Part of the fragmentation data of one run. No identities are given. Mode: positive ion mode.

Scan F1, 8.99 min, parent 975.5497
       质荷比       相对强度
---------------------
  681.3436        100
  698.3384         96
  487.2602         60
  683.3564         54
  697.3447         53
  543.2275         48
  813.4904         46
  699.3533         44
  335.2715         39
  377.2647         35
  216.0978         33
  608.2835         31

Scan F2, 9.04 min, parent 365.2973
       质荷比       相对强度
---------------------
  121.1003        100
   95.0839         80
   93.0687         73
  109.0994         63
  107.0840         55
  135.1167         50
  133.1005         44
   91.0530         44
  105.0677         37
  119.0839         36
  147.1173         35
  161.1316         32
  287.2731         16
  305.2835         15
  123.1131         12
  122.1042         12
   81.0697         12
   79.0512         12

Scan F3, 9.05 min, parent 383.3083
       质荷比       相对强度
---------------------
  121.0993        100
   95.0844         83
  109.0992         62
  135.1159         56
   93.0685         52
  107.0843         51
  133.1005         47
  119.0841         45
  105.0678         45
   91.0526         32
  147.1163         30
  161.1319         28
  175.1470         20
  149.1313         17
  123.1143         16
   81.0661         13
  191.1760         12
  163.1481         11

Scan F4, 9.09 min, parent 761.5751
       质荷比       相对强度
---------------------
  405.2970        100
  379.2819         40
  377.2664         34
  406.3006         25
  380.2841          9
  378.2695          8
  184.0732          5
  407.3029          4

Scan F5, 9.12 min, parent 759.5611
       质荷比       相对强度
---------------------
  405.2970        100
  377.2657         95
  406.3004         24
  379.2796         22
  378.2701         20
  401.2656         20
  402.2687         11
  184.0725         10
  380.2844          4

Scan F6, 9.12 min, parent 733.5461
       质荷比       相对强度
---------------------
  377.2654        100
  379.2808         25
  378.2681         20
  380.2838          4

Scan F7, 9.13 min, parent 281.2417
       质荷比       相对强度
---------------------
   95.0830        100
  133.0998         84
  109.0991         81
  119.0846         80
  107.0838         58
  105.0692         55
  147.1148         54
  161.1288         49
   93.0691         48
  121.1004         46
  175.1475         31
  123.1155         29
  137.0948         25
   91.0505         24
   81.0683         23
  135.1168         22
  245.2245         20
  165.1273         19

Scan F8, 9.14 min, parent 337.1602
       质荷比       相对强度
---------------------
  189.0053        100
  174.9897         58
  185.0077         54
  170.9950         51
  130.9986         43
  140.9845         36
  169.0160         36
  143.0007         35
  157.0137         34
  190.9998         32
  184.9873         27
  153.0179         25
  225.0396         24
  165.0199         24
  154.9966         22
  198.9994         22
  167.0019         20
  167.0355         20

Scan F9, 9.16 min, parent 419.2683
       质荷比       相对强度
---------------------
  359.2534        100
  416.3145         94
  417.3225         58
  226.9156         55
  360.2614         53
  107.0865         38
  333.1805         36
  125.0183         34
  317.1718         31
  140.8959         30
  180.0317         29
  149.1332         27
   93.0689         26
  153.0383         26
  139.8888         26
  152.0301         26
  193.9166         26
  144.0879         26

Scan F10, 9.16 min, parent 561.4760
       质荷比       相对强度
---------------------
  245.2261        100
  263.2364         79
  147.1161         62
  133.0996         59
  161.1299         53
  109.0999         52
   95.0837         51
  175.1476         45
  121.0991         44
  135.1160         43
  149.1312         40
  123.1151         37
  119.0846         37
  107.0831         34
  189.1620         33
  193.1581         33
  165.1263         28
  179.1423         27

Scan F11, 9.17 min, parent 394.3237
       质荷比       相对强度
---------------------
   86.0941        100
  132.0998         94
  109.0995         43
  121.0986         27
   95.0820         24
  135.1164         20
  119.0837         20
   87.0986         18
  147.1139         17
  133.1004         16
  107.0853         14
  149.1332         13
  175.1463          9
  123.1166          9
  151.1479          8
  194.1079          8
  137.1331          8
  150.0280          8

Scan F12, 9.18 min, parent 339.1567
       质荷比       相对强度
---------------------
  189.0049        100
  174.9898         94
  191.0011         70
  140.9828         67
  185.0103         64
  170.9930         45
  130.9979         45
  157.0146         41
  142.9969         40
  154.9971         35
  183.0318         33
  203.0173         32
  176.9862         30
  167.0010         30
  199.0027         30
  164.9955         29
  132.9938         29
  337.2085         27

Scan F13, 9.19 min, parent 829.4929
       质荷比       相对强度
---------------------
  519.2884        100
  551.2872         54
  333.1996         41
  663.3759         25
  520.2927         24
  827.5580         22
  827.4955         20
  743.4227         16
  491.2629         15
  552.2866         12
  159.1148         10
  826.4965         10
  177.1251         10
  667.4622          8
  335.2647          8
  325.2024          8
  521.3023          8
   91.0386          8

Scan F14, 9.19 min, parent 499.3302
       质荷比       相对强度
---------------------
  499.3370        100
  205.9875         11
  337.1974          6
  497.3232          6
  231.0202          6
  187.9849          5
  309.1312          5
  189.1552          5
  157.0996          4
  441.1674          4
  227.9792          4
  203.1809          4

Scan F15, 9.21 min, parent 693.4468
       质荷比       相对强度
---------------------
  337.1670        100
  339.1617         36
  335.1579         30
  225.0412         27
  338.1710         21
  189.0063         20
  355.1945         18
  239.0584         18
  203.0199         17
  379.2808         16
  199.0245         15
  241.0501         13
  336.1740         12
  209.0778         11
  185.0124         11
  174.9895         11
  213.0378         10
  167.0354          9

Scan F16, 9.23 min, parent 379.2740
       质荷比       相对强度
---------------------
  339.2189        100
  340.2197         43
  121.0630         40
  357.2312         37
  130.9995         28
  321.2076         26
   98.9707         22
  251.1284         15
  273.0634         15
  176.0407         15
  203.0233         15
  121.0966         14
  119.0803         14
  112.0368         14
  169.0489         14
  361.2295         14
  249.1589         13

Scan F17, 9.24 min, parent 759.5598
       质荷比       相对强度
---------------------
  403.2814        100
  404.2845         26
  379.2811         24
  380.2847          5
  405.2881          4

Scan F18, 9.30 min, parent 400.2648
       质荷比       相对强度
---------------------
  359.2291        100
  377.2319         75
  105.0668         49
   98.9746         36
  175.1484         30
  360.2241         30
  180.1153         27
   95.0862         26
  173.1299         25
  133.9733         24
  109.1018         24
  117.9587         22
  115.9629         21
  121.1002         21
  147.1179         20
  187.1407         20
  158.9953         20
  303.2610         19

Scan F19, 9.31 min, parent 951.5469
       质荷比       相对强度
---------------------
  219.1742        100
  335.2574         86
  609.4491         73
  610.4553         39
  275.2006         38
  349.2372         28
  336.2595         22
  403.2797         18
  276.2047         14
  220.1733         11
  611.4577         10
  133.0986          9
  179.1419          8
  257.1873          6
  147.1149          6
  350.2379          5
  519.3115          4
  247.2106          4

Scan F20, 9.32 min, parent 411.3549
       质荷比       相对强度
---------------------
  175.1483        100
  203.1787         89
  133.0999         75
  161.1301         67
  177.1623         63
  191.1773         60
  109.0987         58
  201.1612         53
  147.1154         52
  121.0986         49
   95.0850         45
  187.1478         42
  107.0840         42
  119.0838         42
  105.0684         41
  135.1151         41
  189.1629         41
  229.1935         40

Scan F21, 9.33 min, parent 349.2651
       质荷比       相对强度
---------------------
  179.1414        100
  123.0779         32
  137.0952         11
  180.1470         11
  109.0631          7
  293.2050          6
  294.2167          5
  193.1551          5
  187.0757          4
  170.9909          4
  111.0791          4
  105.0668          4
  107.0873          3
   91.0536          3

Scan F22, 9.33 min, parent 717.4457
       质荷比       相对强度
---------------------
  403.2804        100
  404.2845         29
  437.2205         13
  375.1977          5
  439.2149          5
  339.1079          5
  337.1654          4
  337.2661          4
  339.1446          3
  251.0926          3
  438.2199          3

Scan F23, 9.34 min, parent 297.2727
       质荷比       相对强度
---------------------
  107.0843        100
  121.1001         86
  135.1159         76
   95.0837         60
   93.0673         53
  109.1001         50
  149.1292         48
   97.0639         45
  111.0795         35
  247.2401         25
   97.0984         24
  163.1479         20
  177.1623         19
  111.1147         16
  125.0951         13
  265.2521         13
  105.0697         12
  136.1185         11

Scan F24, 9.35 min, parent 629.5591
       质荷比       相对强度
---------------------
  297.2781        100
  247.2411         90
  265.2517         89
  298.2832         22
  149.1301         18
  248.2455         18
  135.1152         14
  163.1475         13
  266.2559         13
  177.1623          9
  139.1104          7
  121.0994          7
  109.0986          7
  111.1159          6
  181.1589          6
  123.1153          6
  191.1790          5
  107.0824          5

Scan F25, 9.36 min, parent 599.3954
       质荷比       相对强度
---------------------
  321.2774        100
  437.2189         55
  303.2669         51
  375.1998         32
  439.2174         26
  438.2244         24
  283.0461         24
  322.2811         23
  395.2087         21
  121.0991         20
  374.2042         16
  209.0468         16
   95.0828         16
  187.0254         16
  183.0298         16
  213.0423         16
  199.0286         15
  349.2046         15

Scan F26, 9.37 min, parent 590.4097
       质荷比       相对强度
---------------------
  359.2251        100
  210.1273         96
  377.2350         82
  401.2379         46
  321.2803         40
  400.2748         37
  419.2462         33
  219.1331         29
  360.2301         26
  378.2390         22
  335.2233         20
  322.2774         18
  189.1197         15
  219.0145         14
  400.7777         13
  303.2671          8
  109.0984          8
  402.2445          8

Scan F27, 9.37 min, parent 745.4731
       质荷比       相对强度
---------------------
  307.2255        100
  583.4350         76
  259.2057         68
  333.2431         45
  584.4379         41
  241.1930         24
  308.2287         23
  147.1162         22
  135.1146         19
  133.1005         19
  121.0992         15
  159.1181         15
  231.1769         13
  175.1464         13
  491.3859         13
  187.1474         12
  149.1287         12
  161.1311         12

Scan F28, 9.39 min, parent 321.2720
       质荷比       相对强度
---------------------
   95.0842        100
   91.0527         55
  121.0988         55
  109.0993         52
  113.0587         41
   93.0666         35
  133.1011         35
  131.0850         34
  105.0680         31
  145.1004         31
  119.0835         29
  135.1164         21
   95.0464         21
  107.0866         20
  123.0792         19
  137.0969         18
  117.0716         17
  173.1326         16

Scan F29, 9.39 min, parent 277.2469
       质荷比       相对强度
---------------------
   95.0478        100
  105.0691         13
   96.0501         11
  109.0622          7
  119.0848          6
   95.0872          6
  233.2382          3

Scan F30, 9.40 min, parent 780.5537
       质荷比       相对强度
---------------------
  403.2810        100
  400.2734         15
  404.2846         12
  400.7749          7
  210.1268          6

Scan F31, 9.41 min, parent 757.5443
       质荷比       相对强度
---------------------
  403.2819        100
  377.2661         27
  404.2843         24
  378.2688          8
  184.0728          5
  405.2872          4

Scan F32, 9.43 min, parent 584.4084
       质荷比       相对强度
---------------------
  145.1004        100
  171.1153         81
  183.1159         79
  157.1001         70
  143.0833         66
  173.1318         64
  147.1177         58
  159.1170         55
  197.1320         55
  209.1321         54
  119.0838         48
  195.1152         46
  121.1012         45
  133.0977         43
  199.1480         38
  169.1014         36
  105.0674         34
  235.1488         34

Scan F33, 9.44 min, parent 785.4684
       质荷比       相对强度
---------------------
  403.2813        100
  404.2848         26
  184.0723          7
  405.2904          4

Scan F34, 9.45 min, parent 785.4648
       质荷比       相对强度
---------------------
  403.2807        100
  404.2848         25
  184.0725         13
  491.2603          9
  405.2903          5
  535.2856          3

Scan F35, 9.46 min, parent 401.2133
       质荷比       相对强度
---------------------
  115.9641        100
  117.9573         70
   95.0816         67
  107.0832         64
  333.1736         62
  289.1462         57
  133.0986         50
  307.1535         49
  135.1161         48
  148.9578         44
  290.1592         42
  377.2343         42
  359.2282         38
   98.9744         37
  393.9753         34
  133.9705         34
   93.0658         33
  112.9905         30

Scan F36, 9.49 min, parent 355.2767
       质荷比       相对强度
---------------------
  113.0587        100
   95.0473         50
  277.2513         40
  295.2640         16
  278.2540         10
  114.0616          7
  109.1005          7
  133.0987          4
  121.1029          4
   81.0303          3
   95.0242          3
   97.0999          3
   95.0819          3

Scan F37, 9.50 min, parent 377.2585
       质荷比       相对强度
---------------------
  113.0576        100
  295.2627         43
  125.0200         16
  351.2152         16
   95.0505         15
  352.2170         11
  116.9852         11
   93.0631          8
   97.0576          7
  353.2210          7
  149.1198          7
  245.8830          7
  126.0223          6
  317.2419          6
  114.0623          6
  179.1415          6

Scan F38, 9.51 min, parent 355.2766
       质荷比       相对强度
---------------------
  113.0586        100
   95.0471         42
  277.2510         33
  295.2625         14
  278.2542          5
  114.0623          5
  296.2647          4
  107.0835          3

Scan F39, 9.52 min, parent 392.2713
       质荷比       相对强度
---------------------
  136.0375        100
  108.0429         20
  374.2673         14
  137.0402          9
  154.0503          8
  110.0584          7
  348.2885          5
  239.2374          5
   95.0831          3
  109.1013          3
  138.0553          3

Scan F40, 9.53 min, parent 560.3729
       质荷比       相对强度
---------------------
  277.2521        100
  278.2564         30
  113.0577         29
   95.0474         22
  209.0826         21
  197.0499         21
  173.0094         21
  187.0290         20
  295.2616         18
  185.0461         17
  134.1041         14
  411.1993         14
  199.0388         14
  309.1649         13
  183.0303         13
  381.1916         12
  183.0038         12
  201.0401         11

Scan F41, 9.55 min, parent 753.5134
       质荷比       相对强度
---------------------
  377.2661        100
  399.2508         61
  378.2698         21
  400.2533         18
  403.2803          7

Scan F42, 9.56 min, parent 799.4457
       质荷比       相对强度
---------------------
  799.4564        100
  491.2600         43
  781.4479         19
  782.4525         18
  377.2656         16
  331.1855         15
  184.0694         14
  492.2670         12
  445.2943          9
  701.3792          9
  399.2536          8
  549.2665          7
  531.2541          7
  313.1769          6
  332.1810          6
  683.3944          6
  277.2390          6
  405.3000          5

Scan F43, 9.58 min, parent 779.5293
       质荷比       相对强度
---------------------
  403.2819        100
  399.2484         58
  404.2821         37
  400.2509         19
  392.2846         10
  307.2283         10
  405.2961          8
  231.1711          8
  399.1907          6
  395.2818          5
  107.0509          5
  253.1459          5
  614.4847          5
  173.1322          5
  273.1821          4
  120.0994          4
  211.1498          4
  171.1174          4

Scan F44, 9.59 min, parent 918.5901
       质荷比       相对强度
---------------------
  490.2951        100
  491.2960         32
  337.2538         20
  508.3053         10
  492.3068          9
  526.3127          8
  357.2747          7
  136.0385          5
  338.2587          5
  900.5957          4
  490.2271          4
  527.3146          4
  846.5558          4
  236.0874          3
  509.3145          3
  192.0691          3
  319.2407          3

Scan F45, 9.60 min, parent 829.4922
       质荷比       相对强度
---------------------
  519.2952        100
  551.2850         73
  333.1972         33
  520.2945         32
  519.2516         23
  521.2990         17
  827.4767         17
  552.2888         16
  335.2593         16
  827.5303         15
  403.2821         11
  521.1130         11
  293.1199         11
  518.3149         11
  404.2930         10
  750.4196         10
  392.2731         10
  826.4820         10

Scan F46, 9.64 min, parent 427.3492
       质荷比       相对强度
---------------------
  165.0901        100
  205.1208         23
  191.1064         18
  177.0896         15
  166.0929         13
  163.1109         12
  149.0958         12
  175.1110          8
  159.1159          8
  203.1049          6
  189.0898          6
  137.0942          6
  219.1347          6
  217.1195          5
  150.0984          4
  149.1264          4
  231.1350          4
  204.1135          3

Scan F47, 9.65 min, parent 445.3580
       质荷比       相对强度
---------------------
  165.0904        100
  205.1210         25
  191.1074         19
  149.0952         18
  203.1083         17
  177.0907         16
  166.0947         11
  175.1094          8
  427.3529          8
  163.1107          7
  109.1002          6
  231.1403          6
  206.1252          6
  121.0984          6
  201.1302          6
  219.1357          5
  217.1235          5
  189.0887          4

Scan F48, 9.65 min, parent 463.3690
       质荷比       相对强度
---------------------
  165.0902        100
  205.1222         28
  177.0903         18
  191.1056         17
  149.0947         15
  203.1058         14
  427.3560         13
  219.1376          9
  163.1097          9
  166.0940          8
  203.1431          7
  175.1103          7
  231.1376          6
  201.1286          5
  137.0934          5
  189.0908          4
  428.3572          4
  217.1227          4

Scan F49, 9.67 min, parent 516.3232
       质荷比       相对强度
---------------------
  178.0490        100
  160.0387         66
  238.0679         43
  134.0592         38
  196.0629         20
  239.0771         10
  161.0443         10
  132.0429          8
  179.0555          7
  135.0607          7
  144.0565          4
  209.0754          4
  153.1208          3
  375.2708          3
  133.0474          3
  256.2642          3

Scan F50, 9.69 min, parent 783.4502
       质荷比       相对强度
---------------------
  184.0722        100
  491.2614         42
  355.2652         19
  315.1910         13
  403.2820         11
  519.2900         10
  507.2543          7
  533.2737          6
  492.2617          5
  404.2821          5
  508.2658          5
  357.2852          5
  520.3059          4
  124.9981          4
  133.1006          4
  356.2627          4
  301.2111          4
  493.2838          3

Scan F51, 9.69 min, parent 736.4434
       质荷比       相对强度
---------------------
  179.0471        100
  308.0904         99
  165.0914         62
  233.0611         45
  381.2957         34
  467.3730         12
  162.0234         10
  277.2191         10
   95.0862          9
  291.0690          9
  310.0887          9
  245.0608          8
  309.0854          7
  234.0604          7
  180.0561          7
  290.0839          7
  605.4049          7
  184.0683          7

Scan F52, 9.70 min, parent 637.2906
       质荷比       相对强度
---------------------
  581.2427        100
  393.0842         50
  337.0226         41
  525.1793         37
  582.2482         34
  552.2753         18
  338.0330          8
  526.1820          7
  553.2762          7
  147.1156          6
  583.2502          6
  394.0908          5
  469.1127          5
  239.0456          5
  551.2601          4
  537.2465          3
  479.2366          3
  527.1857          3

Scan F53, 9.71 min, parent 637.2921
       质荷比       相对强度
---------------------
  581.2416        100
  393.0861         51
  337.0227         50
  525.1802         46
  582.2448         38
  637.3010         21
  552.2727         16
  526.1814         12
  147.1151         11
  469.1182         10
  239.0445          8
  394.0914          7
  338.0252          6
  583.2495          5
  553.2743          5
  189.1622          5
  295.1075          5
  579.2614          4

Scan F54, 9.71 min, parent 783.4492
       质荷比       相对强度
---------------------
  184.0732        100
  491.2607         87
  403.2808         52
  507.2529         46
  519.2917         27
  315.1950         27
  533.2722         25
  492.2690         23
  404.2819         22
  355.2599         12
  219.1722          8
  307.2274          8
  243.0823          7
  534.2623          6
  356.2624          6
  493.2696          5
  147.1116          5
  508.2584          4

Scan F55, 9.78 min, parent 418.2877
       质荷比       相对强度
---------------------
  136.0379        100
  152.0338         34
  180.0287         19
  154.0467         16
  108.0454         14
  204.0661         13
  264.1196         12
  260.1218         11
  137.0439         10
  400.2860         10
  246.1171          9
  218.0809          8
  232.0956          8
  401.2849          8
  247.2471          8
  276.1543          8
  382.2744          7
  274.1418          7

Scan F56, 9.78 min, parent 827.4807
       质荷比       相对强度
---------------------
  827.4886        100
  519.2931         24
  520.3008         10
  403.2772         10
  549.2617          8
  445.2960          8
  331.1908          4
  107.0083          4
  446.2932          4
  550.2643          4
  567.5521          3
  159.1093          3
  175.1385          3
  101.0224          3
  330.1407          3

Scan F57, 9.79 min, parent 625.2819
       质荷比       相对强度
---------------------
  622.0286        100
  623.0318         32
  540.0052         14
  623.2863          9
  477.9886          6
  558.0178          5
  591.2596          5
  541.0082          4
  393.9693          4
  531.2366          4
  549.2501          4
  559.2336          3

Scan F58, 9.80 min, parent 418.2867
       质荷比       相对强度
---------------------
  136.0383        100
  152.0344         42
  154.0490         32
  218.0809         21
  204.0641         18
  246.1124         17
  108.0413         15
  232.0975         14
  400.2825         13
  260.1284         11
  236.0902         10
  137.0397         10
  180.0300         10
  135.1156         10
  250.1061          9
  292.1517          8
  222.0755          8
  110.0586          7

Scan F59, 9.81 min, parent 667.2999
       质荷比       相对强度
---------------------
  575.2665        100
  576.2715         53
  635.2905         42
  622.0338         16
  636.2859         12
  637.2956         10
  603.2647         10
  309.1357         10
  577.2778          9
  226.1473          8
  307.1487          7
  487.2215          7
  321.2567          7
  381.2975          6
  447.2098          6
  604.2650          6
  529.2225          6
  547.2305          6

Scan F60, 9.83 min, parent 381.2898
       质荷比       相对强度
---------------------
  113.0595        100
   95.0480         32
  303.2679         26
  133.0985         14
  137.1316         10
  121.0981         10
  117.0727          8
  119.0880          8
  221.1867          8
  131.0847          8
  135.1144          7
  209.0802          7
   95.0856          7
  109.0984          7
  304.2769          7
  107.0805          7
  114.0628          7
  240.2029          6

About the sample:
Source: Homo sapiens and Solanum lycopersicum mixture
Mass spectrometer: maXis
Preparation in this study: Extraction in 70/30 MeOH/water, Oasis HLB SPE, resuspension with amitriptyline internal standard. UHPLC on Kinetex C18 or C18 polar columns, Maxis II qTOF, positive mode, triplicate injections.
Sample: extract: 70/30 methanol/water, SPE Oasis HLB; material: mixture of human serum (NIST SRM 1950), human fecal extracts and tomato seedling extract; serum percent: 0
Study: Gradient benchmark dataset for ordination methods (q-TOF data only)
